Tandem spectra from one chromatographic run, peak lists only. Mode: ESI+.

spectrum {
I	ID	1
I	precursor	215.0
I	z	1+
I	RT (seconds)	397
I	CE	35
(99.0 100)  (155.0 18)  (172.1 3)
}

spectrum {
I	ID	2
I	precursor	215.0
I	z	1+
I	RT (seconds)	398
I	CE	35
(98.9 100)  (155.0 19)  (172.0 3)
}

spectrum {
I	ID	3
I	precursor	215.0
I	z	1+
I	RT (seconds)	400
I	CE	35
(98.9 100)  (155.0 19)  (172.1 3)
}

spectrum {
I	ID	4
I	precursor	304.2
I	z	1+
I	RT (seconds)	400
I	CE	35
(157.1 2)  (158.2 4)  (175.2 100)  (268.3 28)
(286.2 71)  (287.2 4)
}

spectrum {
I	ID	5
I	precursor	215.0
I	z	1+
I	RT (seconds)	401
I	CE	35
(98.9 100)  (154.9 18)  (171.9 4)
}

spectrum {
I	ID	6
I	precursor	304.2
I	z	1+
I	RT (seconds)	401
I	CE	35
(157.1 3)  (158.2 2)  (175.1 100)  (268.2 28)
(286.2 65)  (287.3 4)
}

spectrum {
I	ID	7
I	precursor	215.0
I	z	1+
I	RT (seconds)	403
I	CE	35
(98.9 100)  (155.0 18)  (172.0 3)  (197.2 3)
(198.2 4)
}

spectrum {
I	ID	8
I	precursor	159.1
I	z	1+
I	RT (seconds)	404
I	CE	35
(60.9 13)  (116.0 100)
}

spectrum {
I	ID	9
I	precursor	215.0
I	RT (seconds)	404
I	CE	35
(98.9 100)  (143.1 3)  (155.0 20)  (169.1 3)
(172.0 3)  (197.1 3)  (198.1 5)
}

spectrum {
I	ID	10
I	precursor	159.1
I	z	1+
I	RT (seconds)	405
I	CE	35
(61.0 13)  (116.0 100)  (117.0 2)  (131.0 2)
}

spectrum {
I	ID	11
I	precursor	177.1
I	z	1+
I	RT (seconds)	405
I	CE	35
(61.0 28)  (134.0 100)  (160.1 3)
}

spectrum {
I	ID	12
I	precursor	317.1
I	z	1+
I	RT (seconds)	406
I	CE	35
(116.0 6)  (159.0 100)
}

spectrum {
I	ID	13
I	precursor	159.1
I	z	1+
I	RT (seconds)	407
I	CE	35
(61.0 12)  (115.9 100)  (117.1 2)
}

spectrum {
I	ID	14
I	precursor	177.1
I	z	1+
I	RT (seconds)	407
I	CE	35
(60.9 28)  (134.0 100)  (160.1 4)
}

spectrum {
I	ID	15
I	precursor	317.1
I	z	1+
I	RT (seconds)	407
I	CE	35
(116.1 6)  (159.0 100)  (299.1 2)
}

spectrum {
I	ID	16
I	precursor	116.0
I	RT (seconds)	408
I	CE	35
(70.0 100)  (88.0 2)
}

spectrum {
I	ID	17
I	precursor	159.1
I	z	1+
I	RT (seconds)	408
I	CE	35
(61.0 13)  (114.1 3)  (115.9 100)  (116.9 3)
}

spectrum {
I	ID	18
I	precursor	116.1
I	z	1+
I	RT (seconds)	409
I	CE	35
(70.0 100)
}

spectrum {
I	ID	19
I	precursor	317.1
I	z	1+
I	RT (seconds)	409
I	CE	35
(116.1 6)  (159.0 100)  (299.2 5)
}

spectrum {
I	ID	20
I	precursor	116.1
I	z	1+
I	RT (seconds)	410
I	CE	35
(69.9 100)  (71.0 4)  (98.0 3)
}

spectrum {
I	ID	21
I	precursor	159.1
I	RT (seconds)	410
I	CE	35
(61.0 12)  (115.9 100)  (131.0 2)
}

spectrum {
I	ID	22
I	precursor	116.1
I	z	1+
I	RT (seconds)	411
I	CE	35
(70.0 100)  (71.0 5)  (98.1 2)
}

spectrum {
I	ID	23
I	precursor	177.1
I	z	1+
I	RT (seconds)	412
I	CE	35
(61.0 27)  (134.1 100)  (159.0 2)  (160.1 4)
}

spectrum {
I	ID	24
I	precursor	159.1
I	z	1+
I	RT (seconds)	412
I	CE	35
(60.9 12)  (116.0 100)  (127.1 2)  (131.0 2)
}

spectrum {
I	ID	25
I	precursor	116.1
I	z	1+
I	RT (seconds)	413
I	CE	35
(69.9 100)
}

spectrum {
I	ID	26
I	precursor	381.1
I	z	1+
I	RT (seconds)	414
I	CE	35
(201.1 89)  (208.8 4)  (219.1 100)  (320.9 8)
(363.2 6)
}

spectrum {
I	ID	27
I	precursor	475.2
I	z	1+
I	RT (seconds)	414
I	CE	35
(133.0 12)  (161.2 6)  (289.3 5)  (292.4 7)
(294.6 40)  (295.2 46)  (296.1 23)  (311.8 23)
(312.8 100)  (320.9 6)  (325.0 9)  (331.1 7)
(337.4 10)  (341.2 9)  (342.2 7)  (343.2 10)
(362.5 88)  (363.3 92)  (364.3 7)  (373.4 9)
(415.4 14)  (457.3 6)
}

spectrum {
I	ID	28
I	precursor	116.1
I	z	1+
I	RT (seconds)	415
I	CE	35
(69.9 100)  (88.0 3)
}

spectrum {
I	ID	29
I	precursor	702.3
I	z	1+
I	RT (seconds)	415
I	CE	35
(281.4 20)  (327.1 40)  (666.8 100)
}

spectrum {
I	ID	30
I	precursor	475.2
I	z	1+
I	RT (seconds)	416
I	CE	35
(133.2 58)  (171.9 6)  (220.6 7)  (224.6 8)
(242.3 4)  (278.0 12)  (282.6 14)  (288.8 5)
(293.5 5)  (294.9 100)  (295.9 7)  (312.3 38)
(313.0 70)  (324.3 7)  (325.1 13)  (362.5 27)
(363.3 46)  (364.5 4)  (388.4 6)  (418.5 5)
(456.9 10)  (457.7 22)
}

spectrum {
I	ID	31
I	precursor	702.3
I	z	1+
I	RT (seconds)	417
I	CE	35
(360.2 100)  (631.1 64)
}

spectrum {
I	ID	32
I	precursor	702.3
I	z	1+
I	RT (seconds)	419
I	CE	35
(358.4 44)  (360.0 48)  (367.5 98)  (510.5 100)
}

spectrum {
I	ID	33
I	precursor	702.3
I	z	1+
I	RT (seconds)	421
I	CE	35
(309.9 17)  (342.4 15)  (358.8 18)  (360.3 12)
(372.3 50)  (445.2 87)  (551.4 53)  (572.2 19)
(665.1 69)  (666.3 100)  (684.5 17)
}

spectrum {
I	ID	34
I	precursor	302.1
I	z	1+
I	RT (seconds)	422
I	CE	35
(105.1 3)  (123.0 36)  (143.0 3)  (171.1 10)
(284.4 41)  (285.1 100)
}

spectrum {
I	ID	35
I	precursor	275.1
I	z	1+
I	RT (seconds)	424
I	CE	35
(94.0 6)  (138.1 100)  (152.1 36)  (187.1 3)
(231.1 9)
}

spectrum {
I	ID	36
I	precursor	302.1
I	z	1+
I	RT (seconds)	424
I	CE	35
(105.0 3)  (123.1 33)  (132.1 5)  (143.1 6)
(171.0 22)  (284.2 30)  (284.9 100)
}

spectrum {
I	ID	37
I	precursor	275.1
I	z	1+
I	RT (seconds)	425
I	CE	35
(94.1 6)  (138.1 100)  (152.1 37)  (187.2 3)
(231.2 10)
}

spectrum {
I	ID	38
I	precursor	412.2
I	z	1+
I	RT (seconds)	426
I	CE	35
(138.1 5)  (275.0 100)
}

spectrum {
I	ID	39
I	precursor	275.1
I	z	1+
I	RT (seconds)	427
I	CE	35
(94.1 6)  (138.1 100)  (152.1 36)  (187.3 3)
(231.1 9)
}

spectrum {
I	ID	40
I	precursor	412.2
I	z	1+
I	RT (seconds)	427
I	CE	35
(138.0 5)  (275.1 100)
}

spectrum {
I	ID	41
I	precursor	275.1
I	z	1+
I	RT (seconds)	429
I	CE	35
(94.0 6)  (138.0 100)  (152.1 37)  (187.2 3)
(231.1 10)
}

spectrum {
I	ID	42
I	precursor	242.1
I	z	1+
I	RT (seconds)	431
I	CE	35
(110.0 5)  (152.2 7)  (156.1 6)  (180.2 12)
(189.0 13)  (198.2 24)  (206.9 100)  (224.1 78)
(224.9 29)
}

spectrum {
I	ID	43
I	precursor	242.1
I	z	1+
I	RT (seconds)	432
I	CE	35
(110.0 4)  (152.1 4)  (156.1 4)  (180.2 8)
(189.0 7)  (198.2 17)  (206.9 100)  (224.1 49)
(224.9 22)
}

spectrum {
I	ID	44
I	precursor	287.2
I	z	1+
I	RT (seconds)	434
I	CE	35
(144.1 100)
}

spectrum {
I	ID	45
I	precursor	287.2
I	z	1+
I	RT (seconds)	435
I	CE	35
(144.1 100)
}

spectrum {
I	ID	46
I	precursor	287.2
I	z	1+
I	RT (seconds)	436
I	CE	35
(144.2 100)
}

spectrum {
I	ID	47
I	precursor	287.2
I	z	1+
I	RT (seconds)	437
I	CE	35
(126.0 5)  (144.1 100)  (145.2 89)  (270.2 3)
}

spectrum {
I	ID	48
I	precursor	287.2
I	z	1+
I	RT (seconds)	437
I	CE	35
(144.1 100)
}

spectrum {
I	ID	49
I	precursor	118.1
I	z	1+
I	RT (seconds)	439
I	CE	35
(72.0 100)
}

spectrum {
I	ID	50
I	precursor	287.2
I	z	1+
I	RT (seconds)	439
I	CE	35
(144.1 100)
}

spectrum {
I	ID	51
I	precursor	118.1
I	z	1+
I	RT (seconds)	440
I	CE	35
(72.0 100)
}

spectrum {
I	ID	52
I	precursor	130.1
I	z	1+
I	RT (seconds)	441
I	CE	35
(84.0 100)  (112.0 19)
}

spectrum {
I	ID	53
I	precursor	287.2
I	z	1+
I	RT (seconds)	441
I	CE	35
(144.1 100)
}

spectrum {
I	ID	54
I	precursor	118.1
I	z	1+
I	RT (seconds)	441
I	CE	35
(72.0 100)  (73.1 3)
}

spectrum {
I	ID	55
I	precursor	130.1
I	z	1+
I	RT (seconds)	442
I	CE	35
(70.0 3)  (84.0 100)  (112.1 14)
}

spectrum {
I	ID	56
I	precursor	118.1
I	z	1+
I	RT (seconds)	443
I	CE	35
(72.0 100)  (73.1 2)
}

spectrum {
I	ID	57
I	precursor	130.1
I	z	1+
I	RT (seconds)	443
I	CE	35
(70.0 4)  (84.0 100)  (112.0 16)
}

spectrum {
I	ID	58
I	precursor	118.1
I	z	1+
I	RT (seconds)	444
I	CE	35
(72.0 100)  (73.0 2)
}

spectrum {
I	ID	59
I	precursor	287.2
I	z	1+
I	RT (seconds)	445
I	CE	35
(144.0 100)
}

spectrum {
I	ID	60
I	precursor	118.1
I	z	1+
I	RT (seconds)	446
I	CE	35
(72.0 100)
}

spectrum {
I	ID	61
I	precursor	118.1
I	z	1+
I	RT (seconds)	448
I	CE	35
(72.0 100)
}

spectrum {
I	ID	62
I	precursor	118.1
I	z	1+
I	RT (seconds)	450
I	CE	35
(72.0 100)
}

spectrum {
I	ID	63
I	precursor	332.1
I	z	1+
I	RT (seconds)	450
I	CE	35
(108.0 3)  (136.0 2)  (152.1 7)  (170.2 7)
(314.2 100)
}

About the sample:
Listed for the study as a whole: Medicago truncatula, blank sample
Mass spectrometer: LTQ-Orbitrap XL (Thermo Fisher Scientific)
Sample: treatment: Unlabeled; tissue: shoot; organism: Medicago truncatula; cultivar: Jemalong A17
Title: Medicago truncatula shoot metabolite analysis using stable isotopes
